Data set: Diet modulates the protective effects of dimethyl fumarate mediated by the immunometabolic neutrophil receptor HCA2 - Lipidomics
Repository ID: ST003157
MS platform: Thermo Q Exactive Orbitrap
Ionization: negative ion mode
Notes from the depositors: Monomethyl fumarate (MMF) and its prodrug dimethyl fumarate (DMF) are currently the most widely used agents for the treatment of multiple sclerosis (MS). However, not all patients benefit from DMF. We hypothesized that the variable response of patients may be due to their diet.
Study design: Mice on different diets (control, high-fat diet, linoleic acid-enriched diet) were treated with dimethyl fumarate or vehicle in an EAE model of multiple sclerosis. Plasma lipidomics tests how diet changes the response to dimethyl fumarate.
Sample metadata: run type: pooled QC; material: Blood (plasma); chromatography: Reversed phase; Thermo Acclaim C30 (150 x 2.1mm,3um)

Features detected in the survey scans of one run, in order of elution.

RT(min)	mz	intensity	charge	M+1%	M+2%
1.27	502.6316	6.3e5	-	-	-
1.27	444.6726	6.2e5	-	-	-
1.27	500.6343	6.2e5	-	-	-
1.27	562.5869	5.8e5	-	-	-
1.27	504.6292	5.7e5	-	-	-
1.27	442.6754	4.8e5	-	-	-
1.27	468.6780	4.2e5	-	-	-
1.27	268.7997	4.0e5	-	-	-
1.27	490.7329	4.0e5	-	-	-
1.27	454.7011	3.8e5	-	-	-
1.27	526.6370	2.8e5	-	-	-
1.27	333.0065	2.3e5	-	-	-
1.27	1478.7973	2.3e5	-	-	-
1.27	359.1185	1.6e5	-	-	-
1.27	278.8284	1.5e5	-	-	-
1.32	576.5640	8.4e5	-	-	-
1.32	395.0952	3.9e5	-	-	-
1.32	1299.6897	3.6e5	1	59	-
1.32	1432.7723	3.0e5	-	-	-
1.32	1357.6410	1.3e5	-	-	-
1.36	1343.7139	4.3e5	-	-	-
1.36	321.0430	4.0e5	-	-	-
1.40	582.2708	8.2e5	-	-	-
1.40	574.2387	6.4e5	-	-	-
1.40	428.1108	5.2e5	-	-	-
1.40	366.9853	4.4e5	-	-	-
1.40	269.0752	3.7e5	-	-	-
1.40	430.9608	3.0e5	-	-	-
1.40	352.9963	1.8e5	-	-	-
1.44	398.1006	7.9e5	-	-	-
1.44	361.2017	3.4e5	-	-	-
1.44	348.9992	2.2e5	-	-	-
1.50	273.0725	4.9e5	-	-	-
1.50	279.1267	4.8e5	-	-	-
1.50	449.2751	4.5e5	-	-	-
1.50	496.2733	4.1e5	-	-	-
1.50	363.2174	1.9e5	-	-	-
1.50	333.0223	1.4e5	-	-	-
1.54	439.2463	6.5e5	-	-	-
1.54	347.0024	5.4e5	-	-	-
1.54	315.1268	4.4e5	-	-	-
1.54	665.0872	3.7e5	-	-	-
1.54	649.1198	3.0e5	-	-	-
1.54	441.2432	2.5e5	-	-	-
1.54	709.0528	2.2e5	-	-	-
1.54	605.1555	2.1e5	-	-	-
1.54	703.0402	1.8e5	-	-	-
1.58	331.1910	2.9e5	-	-	-
1.58	345.9993	2.6e5	-	-	-
1.58	747.0063	2.0e5	-	-	-
1.58	693.0837	1.6e5	-	-	-
1.58	753.0205	1.2e5	-	-	-
1.58	768.9951	1.0e5	-	-	-
1.62	365.0229	5.9e5	-	-	-
1.62	283.1546	5.0e5	-	-	-
1.62	497.1669	3.9e5	1	29	-
1.62	405.2639	3.0e5	1	29	-
1.62	687.0707	2.8e5	-	-	-
1.62	309.0401	2.4e5	-	-	-
1.62	453.2855	2.2e5	-	-	-
1.62	367.0199	1.9e5	-	-	-
1.62	627.1376	1.8e5	-	-	-
1.62	419.0780	1.7e5	-	-	-
1.62	1017.1108	1.5e5	-	-	-
1.62	680.0489	1.2e5	-	-	-
1.62	1039.0941	9.6e4	-	-	-
1.62	256.0151	6.1e4	-	-	-
1.64	300.0045	6.9e5	-	-	-
1.64	341.9989	5.6e5	-	-	-
1.64	438.2126	2.8e5	-	-	-
1.64	295.1545	7.6e4	-	-	-
1.68	395.2431	4.9e5	1	24	-
1.68	431.2198	2.6e5	-	-	-
1.68	501.3214	1.4e5	-	-	-
1.68	309.1704	1.3e5	-	-	-
1.68	683.0578	1.0e5	-	-	-
1.68	696.0184	1.0e5	-	-	-
1.68	433.2169	8.6e4	-	-	-
1.68	343.9727	7.1e4	-	-	-
1.68	698.9111	5.2e4	-	-	-
1.72	313.2379	2.8e5	-	-	-
1.72	293.1754	2.6e5	-	-	-
1.72	658.0673	1.5e5	-	-	-
1.72	263.1648	1.3e5	-	-	-
1.72	491.3372	1.2e5	-	-	-
1.72	761.3538	1.2e5	-	-	-
1.72	604.3250	7.6e4	-	-	-
1.75	420.2174	2.2e5	1	35	-
1.75	311.2223	1.7e5	-	-	-
1.75	349.2377	1.4e5	-	-	-
1.75	387.2746	7.9e4	-	-	-
1.75	348.2326	7.7e4	-	-	-
1.75	306.1738	6.5e4	-	-	-
1.75	368.9843	6.4e4	-	-	-
1.75	739.9880	6.0e4	-	-	-
1.75	1076.0371	5.5e4	-	-	-
1.78	257.1756	1.4e5	-	-	-
1.78	391.2849	9.5e4	-	-	-
1.78	267.1134	7.8e4	-	-	-
1.78	1016.1041	5.8e4	-	-	-
1.78	544.3035	4.6e4	-	-	-
1.78	552.2549	4.4e4	-	-	-
1.80	424.2466	4.4e5	1	21	-
1.80	281.1754	1.2e5	-	-	-
1.80	269.1753	8.2e4	-	-	-
1.80	1048.0437	5.7e4	-	-	-
1.83	396.2149	6.3e4	-	-	-
1.83	445.2955	5.4e4	-	-	-
1.83	584.3558	4.0e4	-	-	-
1.85	478.1977	7.9e4	-	-	-
1.85	356.1893	4.1e4	-	-	-
1.89	702.0314	7.1e4	-	-	-
1.89	499.2843	5.0e4	-	-	-
1.89	1025.0525	4.9e4	-	-	-
1.92	295.1908	1.5e5	1	17	-
1.92	375.2533	1.1e5	-	-	-
1.92	343.0622	8.3e4	-	-	-
1.92	403.0649	7.9e4	-	-	-
1.92	510.2832	5.9e4	-	-	-
1.92	434.9724	4.6e4	-	-	-
1.92	329.0384	4.4e4	-	-	-
1.92	271.1912	3.7e4	-	-	-
1.95	283.1911	2.6e5	1	25	-
1.95	277.1804	1.7e5	-	-	-
1.95	333.1351	7.9e4	-	-	-
1.95	377.1057	6.7e4	-	-	-
1.95	685.2878	5.7e4	-	-	-
1.95	655.4426	5.4e4	-	-	-
1.95	323.1060	5.0e4	-	-	-
1.95	705.0404	4.9e4	-	-	-
1.95	601.2020	4.6e4	-	-	-
1.95	557.2382	4.5e4	-	-	-
1.95	321.1466	4.3e4	-	-	-
1.95	697.0227	4.3e4	-	-	-
1.95	623.1834	4.2e4	-	-	-
1.95	414.2316	3.9e4	-	-	-
1.98	350.1250	1.1e5	-	-	-
1.98	710.9787	9.8e4	1	51	-
1.98	457.3319	8.6e4	-	-	-
1.98	436.9721	4.8e4	-	-	-
1.98	307.1909	4.0e4	-	-	-
2.01	297.1525	7.0e5	1	18	-
2.03	377.2693	3.4e5	1	29	-
2.03	1048.0405	4.5e4	-	-	-
2.03	1054.0554	3.7e4	-	-	-
2.03	1069.0163	3.6e4	-	-	-
2.08	297.2065	4.0e4	-	-	-
2.10	485.0685	1.8e5	1	24	-
2.10	537.3028	5.1e4	-	-	-
2.12	285.2069	8.2e4	-	-	-
2.12	309.2068	7.5e4	-	-	-
2.12	357.2279	4.1e4	-	-	-
2.15	610.3147	1.3e5	1	26	-
2.15	550.2935	7.2e4	-	-	-
2.15	688.9970	5.9e4	-	-	-
2.15	389.2697	4.7e4	-	-	-
2.15	387.1559	4.1e4	-	-	-
2.19	586.3149	7.8e5	1	34	6
2.19	526.2935	4.3e5	1	29	-
2.19	315.2535	2.3e5	1	22	-
2.19	483.3111	1.1e5	-	-	-
2.19	327.1797	4.7e4	-	-	-
2.19	419.2801	3.7e4	-	-	-
2.21	536.2992	1.0e5	-	-	-
2.21	501.3002	7.4e4	-	-	-
2.25	643.2885	1.2e5	-	-	-
2.25	761.5057	9.1e4	-	-	-
2.25	569.2728	5.6e4	-	-	-
2.25	861.3102	5.4e4	-	-	-
2.28	630.3024	1.3e5	-	-	-
2.28	979.6009	1.2e5	-	-	-
2.28	622.2972	1.0e5	-	-	-
2.28	802.3484	8.7e4	-	-	-
2.28	277.2169	7.6e4	-	-	-
2.28	780.3671	7.1e4	-	-	-
2.28	818.3145	6.4e4	-	-	-
2.28	606.3411	5.0e4	-	-	-
2.28	830.3829	3.7e4	-	-	-
2.33	580.2863	3.2e5	1	27	-
2.33	311.2223	2.5e5	-	-	-
2.33	687.2755	1.4e5	-	-	-
2.33	648.2744	1.1e5	-	-	-
2.33	295.2274	8.7e4	-	-	-
2.33	1029.6170	7.5e4	-	-	-
2.33	379.1558	7.4e4	-	-	-
2.33	811.2961	7.1e4	-	-	-
2.37	353.1998	7.3e5	1	17	-
2.37	1079.6305	1.8e5	-	-	-
2.37	421.2261	1.3e5	-	-	-
2.37	474.2621	1.1e5	-	-	-
2.39	606.3021	4.1e5	-	-	-
2.39	429.3002	3.2e5	-	-	-
2.39	455.3161	3.1e5	1	37	-
2.39	748.3056	2.2e5	-	-	-
2.44	1105.6461	8.2e5	-	-	-
2.44	397.2255	6.6e5	-	-	-
2.44	253.2170	1.2e5	-	-	-
2.54	450.2617	5.7e5	-	-	-
2.62	2214.2992	6.3e5	-	-	-
2.62	863.3255	5.3e5	-	-	-
